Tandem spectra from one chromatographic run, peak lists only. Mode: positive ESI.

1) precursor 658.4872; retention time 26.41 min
85.063 405
105.071 73
161.130 151
179.142 999
180.144 152
303.230 296
304.233 90
321.244 422
322.241 120
343.216 144

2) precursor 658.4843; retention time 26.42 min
85.066 132
161.131 73
179.143 999
180.147 80
180.192 48
285.213 78
303.233 193
304.229 63
321.241 332
322.244 61

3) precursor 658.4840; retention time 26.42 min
85.064 283
125.093 69
161.137 65
179.142 999
180.146 114
201.168 68
285.229 86
303.228 236
321.242 332
322.242 119

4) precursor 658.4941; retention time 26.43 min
85.062 366
161.130 141
179.142 999
180.145 82
285.222 68
286.223 52
303.232 182
304.229 61
321.243 255
322.244 110

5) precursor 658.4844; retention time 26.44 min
85.063 232
105.071 132
125.094 95
161.127 100
179.142 999
180.144 94
285.219 84
303.229 311
321.238 450
322.244 197

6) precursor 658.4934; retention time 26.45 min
85.065 246
105.069 88
125.096 139
161.132 163
179.144 999
180.143 236
285.225 93
303.237 220
321.241 446
322.240 161

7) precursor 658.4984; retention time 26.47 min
85.061 387
105.068 70
161.134 135
179.142 999
180.144 161
285.219 78
303.229 276
321.241 542
322.250 91
623.468 70

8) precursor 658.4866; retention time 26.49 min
85.065 302
125.095 116
161.130 147
179.143 999
180.140 143
275.241 56
285.217 124
303.230 290
321.240 528
322.241 182

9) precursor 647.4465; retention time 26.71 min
327.233 364
328.239 134
343.223 999
344.224 172
361.222 50

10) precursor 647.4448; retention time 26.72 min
269.229 61
327.226 581
327.327 51
328.227 95
343.222 999
344.229 173
361.230 53

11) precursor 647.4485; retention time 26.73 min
327.227 580
328.232 219
343.225 999
344.226 266
633.275 57

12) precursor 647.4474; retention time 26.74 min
215.103 41
327.230 496
328.232 147
328.319 45
343.223 999
344.232 151
361.275 49

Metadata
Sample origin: Eremophila linsmithii
Mass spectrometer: micrOTOF-Q II
Study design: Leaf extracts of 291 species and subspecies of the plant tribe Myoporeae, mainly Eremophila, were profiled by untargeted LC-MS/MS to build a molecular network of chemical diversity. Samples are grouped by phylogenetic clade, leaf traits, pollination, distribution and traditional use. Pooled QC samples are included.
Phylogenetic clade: h11
Setting: eremean
Material: leaf extract
Project: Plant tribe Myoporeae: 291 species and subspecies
